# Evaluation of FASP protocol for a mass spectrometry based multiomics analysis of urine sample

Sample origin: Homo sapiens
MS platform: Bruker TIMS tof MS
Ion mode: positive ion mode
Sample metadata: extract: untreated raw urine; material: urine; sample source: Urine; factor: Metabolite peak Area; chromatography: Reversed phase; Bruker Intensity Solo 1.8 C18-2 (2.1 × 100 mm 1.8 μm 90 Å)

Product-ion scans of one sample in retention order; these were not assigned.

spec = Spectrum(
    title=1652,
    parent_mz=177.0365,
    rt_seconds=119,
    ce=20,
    mz=np.array([88.037,46.994,46.845,53.817,54.062,56.053,65.743,73.342,98.525,110.521,144.387]),
    intensity=np.array([100,58,21,21,21,21,21,21,21,21,21])
)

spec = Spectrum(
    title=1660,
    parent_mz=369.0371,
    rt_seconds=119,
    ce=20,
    mz=np.array([186.021,229.151,136.059,95.010,87.043,248.020,177.037,188.033,307.133,57.033,55.017,58.066,57.057,70.066,144.045,177.997,204.085,96.044]),
    intensity=np.array([100,53,39,29,26,25,23,18,17,17,16,15,14,14,14,14,13,13])
)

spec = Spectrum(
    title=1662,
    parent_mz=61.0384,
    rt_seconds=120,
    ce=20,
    mz=np.array([44.048,46.839,49.070,56.880,58.041]),
    intensity=np.array([100,24,24,24,24])
)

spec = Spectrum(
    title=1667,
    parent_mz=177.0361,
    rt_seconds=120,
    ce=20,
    mz=np.array([53.037,149.057,40.025,43.843,44.553,56.842,57.293,57.849,66.243,75.238,75.642,98.433,108.505,109.049,155.443,160.400,163.039]),
    intensity=np.array([100,74,40,19,19,19,19,19,19,19,19,19,19,19,19,19,19])
)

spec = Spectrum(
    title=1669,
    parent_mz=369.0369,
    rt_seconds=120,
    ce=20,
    mz=np.array([186.019,229.151,177.038,248.020,70.065,136.058,110.069,109.074,95.010,142.084,158.027,96.069,129.016,60.079,188.016,47.994,85.031,169.031]),
    intensity=np.array([100,42,40,35,28,28,27,24,21,20,20,19,19,17,17,16,16,15])
)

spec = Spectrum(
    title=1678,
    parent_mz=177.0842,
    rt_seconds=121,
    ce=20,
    mz=np.array([43.053,56.020,98.059,80.048,53.038,136.919,41.938,45.005,55.943,66.906,78.081,112.030,171.202]),
    intensity=np.array([100,93,84,83,76,74,16,16,16,16,16,16,16])
)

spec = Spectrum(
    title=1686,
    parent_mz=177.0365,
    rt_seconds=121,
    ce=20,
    mz=np.array([53.037,45.031,151.048,50.014,105.076,41.038,42.244,60.040,69.843,72.686,76.677,80.269,105.120,106.539,110.915,117.756,131.558,137.598]),
    intensity=np.array([100,85,69,51,24,18,16,16,16,16,16,16,16,16,16,16,16,16])
)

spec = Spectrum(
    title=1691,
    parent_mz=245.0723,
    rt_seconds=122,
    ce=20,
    mz=np.array([55.017,155.042,191.041,167.043,125.033,209.055,163.046,82.027,65.038,54.034,43.017,60.079,68.049,70.064,53.037,151.048,61.027,179.042]),
    intensity=np.array([100,86,62,52,43,41,38,37,35,33,29,27,26,26,25,19,19,19])
)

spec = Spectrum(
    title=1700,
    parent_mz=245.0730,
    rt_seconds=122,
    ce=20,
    mz=np.array([54.033,191.042,167.042,55.017,125.032,155.042,56.049,82.028,120.042,209.053,41.038,53.038,151.048,163.047,70.064,65.037,148.037,84.044]),
    intensity=np.array([100,83,82,82,79,75,68,65,61,55,48,48,45,42,32,32,30,26])
)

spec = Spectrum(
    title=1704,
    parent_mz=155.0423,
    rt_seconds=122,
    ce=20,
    mz=np.array([68.049,155.042,56.048,42.033,44.011,70.039,69.033,80.047,54.033,61.611,68.855]),
    intensity=np.array([100,100,87,61,54,47,46,45,43,23,16])
)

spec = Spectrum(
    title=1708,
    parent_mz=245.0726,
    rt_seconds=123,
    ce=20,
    mz=np.array([125.032,54.033,55.016,43.017,155.043,209.053,70.065,191.041,112.038,80.049,56.048,68.049,167.043,82.027,188.088,42.032,59.072,65.037]),
    intensity=np.array([100,85,75,74,56,54,53,42,35,33,30,30,28,27,25,25,24,22])
)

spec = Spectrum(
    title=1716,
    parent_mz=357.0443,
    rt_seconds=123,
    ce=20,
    mz=np.array([114.064,42.033,138.053,199.064,44.049,43.029,123.234,55.016,45.054,57.069,55.054,70.068,115.068,45.044,221.032,151.084,218.156,46.038]),
    intensity=np.array([100,26,22,18,17,15,14,12,12,12,11,11,11,10,10,9,9,8])
)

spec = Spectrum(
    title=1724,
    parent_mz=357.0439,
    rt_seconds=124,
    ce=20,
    mz=np.array([114.064,42.033,226.116,155.994,215.065,138.051,96.042,241.077,44.047,84.077,173.091,60.081,201.003,124.056,156.074,141.015,252.134,257.119]),
    intensity=np.array([100,22,18,14,14,12,12,12,11,11,11,11,10,10,10,9,9,8])
)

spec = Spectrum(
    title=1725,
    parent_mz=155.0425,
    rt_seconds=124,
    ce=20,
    mz=np.array([56.048,43.042,41.037,55.018,66.032,44.020,68.055,88.051,55.041,69.033,53.013,95.060,136.050,67.958,72.584]),
    intensity=np.array([100,97,87,83,76,71,67,59,57,57,51,49,37,25,23])
)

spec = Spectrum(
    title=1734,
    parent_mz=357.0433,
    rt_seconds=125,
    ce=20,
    mz=np.array([114.064,244.125,70.065,115.067,43.054,180.098,141.015,207.945,42.033,97.045,45.045,121.073,133.085,43.017,44.048,99.041,61.038,68.024]),
    intensity=np.array([100,35,23,23,21,15,15,14,14,13,13,13,13,13,13,13,13,12])
)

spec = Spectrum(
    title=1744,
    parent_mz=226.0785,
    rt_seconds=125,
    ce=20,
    mz=np.array([85.028,41.038,84.042,53.039,57.033,129.101,55.055,71.013,190.133,119.059,142.083,73.027,96.043,43.027,136.041,112.048,56.048,164.070]),
    intensity=np.array([100,90,89,84,76,56,51,51,49,48,48,45,45,43,43,40,39,38])
)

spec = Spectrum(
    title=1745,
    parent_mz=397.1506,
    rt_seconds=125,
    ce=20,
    mz=np.array([181.068,45.033,165.086,57.070,105.934,221.062,61.037,73.027,364.073,43.054,72.089,137.057,46.066,191.969,222.146,212.109,222.092,118.026]),
    intensity=np.array([100,86,32,31,31,28,28,26,26,25,25,25,24,24,24,23,22,19])
)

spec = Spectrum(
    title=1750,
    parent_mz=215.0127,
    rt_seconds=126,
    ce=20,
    mz=np.array([70.063,72.079,58.064,171.073,83.048,112.070,96.080,55.054,44.048,98.097,197.125,98.079,42.034,197.087,56.048,73.083,95.062,123.067]),
    intensity=np.array([100,84,69,63,54,52,48,45,43,41,41,37,36,35,32,32,31,29])
)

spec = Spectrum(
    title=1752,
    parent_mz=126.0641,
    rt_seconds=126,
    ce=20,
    mz=np.array([126.063,43.028,80.046,44.049,66.032,68.049,52.025,54.033,57.033,69.034,55.017,54.594,41.568,44.668,44.693,50.230]),
    intensity=np.array([100,78,75,69,64,52,50,48,46,38,35,10,9,9,9,9])
)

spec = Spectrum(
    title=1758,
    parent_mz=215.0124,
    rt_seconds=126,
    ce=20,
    mz=np.array([72.080,58.064,59.073,41.038,67.054,96.068,60.080,55.054,124.073,71.067,43.040,46.975,70.064,68.046,156.063,146.077,197.088,43.845]),
    intensity=np.array([100,76,76,68,58,58,54,50,41,40,38,31,29,27,26,21,13,8])
)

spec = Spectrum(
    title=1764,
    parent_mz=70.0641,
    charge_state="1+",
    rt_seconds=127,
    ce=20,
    mz=np.array([41.039,53.013,70.067,52.018,42.813,44.168,45.063,57.115,65.693,65.859]),
    intensity=np.array([100,64,54,43,7,7,7,7,7,7])
)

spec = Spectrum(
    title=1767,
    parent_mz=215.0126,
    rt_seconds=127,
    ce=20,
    mz=np.array([72.079,56.049,59.072,43.017,153.075,60.044,100.074,58.065,54.005,72.093,44.049,54.034,99.074,73.078,42.034,171.072,55.017,85.084]),
    intensity=np.array([100,76,72,67,56,48,48,47,45,43,39,39,38,35,35,33,33,33])
)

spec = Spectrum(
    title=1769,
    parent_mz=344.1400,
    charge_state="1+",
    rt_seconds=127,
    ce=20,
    mz=np.array([168.111,150.101,169.034,95.059,127.085,169.113,112.086,122.060,139.047,128.089,119.047,275.095,70.064,121.038,285.271,67.016,106.062,45.032]),
    intensity=np.array([100,31,12,11,9,8,7,7,6,6,6,5,5,5,5,5,5,5])
)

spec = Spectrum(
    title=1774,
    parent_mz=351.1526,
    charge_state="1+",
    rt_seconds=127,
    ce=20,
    mz=np.array([351.151,171.062,186.018,84.044,85.026,264.122,44.049,110.095,307.036,116.072,53.939,215.017,56.049,116.033,57.032,105.932,188.037,201.019]),
    intensity=np.array([100,22,22,20,18,14,14,13,13,13,12,12,11,11,11,11,10,10])
)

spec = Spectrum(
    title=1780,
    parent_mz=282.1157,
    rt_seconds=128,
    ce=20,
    mz=np.array([150.075,133.049,151.078,42.033,109.050,170.090,264.177,57.043,45.033,44.011,57.033,43.017,241.123,125.259,119.032,68.049,166.092,54.034]),
    intensity=np.array([100,7,6,5,4,3,3,3,2,2,2,2,2,1,1,1,1,1])
)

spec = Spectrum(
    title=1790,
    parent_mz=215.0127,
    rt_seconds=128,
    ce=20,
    mz=np.array([72.080,43.017,44.049,42.033,60.079,84.079,57.061,110.094,68.049,169.132,153.098,96.006,169.097,70.065,118.084,153.089,169.630,156.062]),
    intensity=np.array([100,11,10,9,5,5,5,5,4,4,4,3,3,3,3,3,3,3])
)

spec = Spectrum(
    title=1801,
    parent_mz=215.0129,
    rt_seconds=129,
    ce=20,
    mz=np.array([72.080,70.064,42.033,58.064,44.049,73.084,56.049,68.047,169.129,43.020,84.079,51.022,45.043,69.056,138.054,172.079,142.083,57.057]),
    intensity=np.array([100,10,8,6,4,4,3,3,3,3,3,3,3,2,2,2,2,2])
)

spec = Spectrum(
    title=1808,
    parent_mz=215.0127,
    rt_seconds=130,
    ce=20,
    mz=np.array([72.080,56.049,70.065,58.063,42.033,44.049,171.076,73.083,42.776,81.029,55.040,109.064,41.041,108.044,57.033,196.161,71.067,57.057]),
    intensity=np.array([100,7,6,6,4,4,3,3,3,2,2,2,2,2,2,2,2,2])
)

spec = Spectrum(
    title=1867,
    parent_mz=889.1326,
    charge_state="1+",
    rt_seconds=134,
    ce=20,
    mz=np.array([169.033,361.057,337.060,505.085,673.115,506.090,210.058,170.036,529.087,362.063,338.064,697.108,531.092,443.916,141.038,697.208,364.190,744.082]),
    intensity=np.array([100,19,17,8,5,5,5,4,3,3,3,3,2,2,1,1,1,1])
)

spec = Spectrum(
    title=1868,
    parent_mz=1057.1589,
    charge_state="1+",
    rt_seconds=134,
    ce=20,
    mz=np.array([169.033,337.059,505.085,361.057,338.061,673.109,529.083,506.089,170.035,530.086,697.111,553.079,141.038,507.090,674.112]),
    intensity=np.array([100,41,28,13,7,6,5,5,3,1,1,1,1,1,1])
)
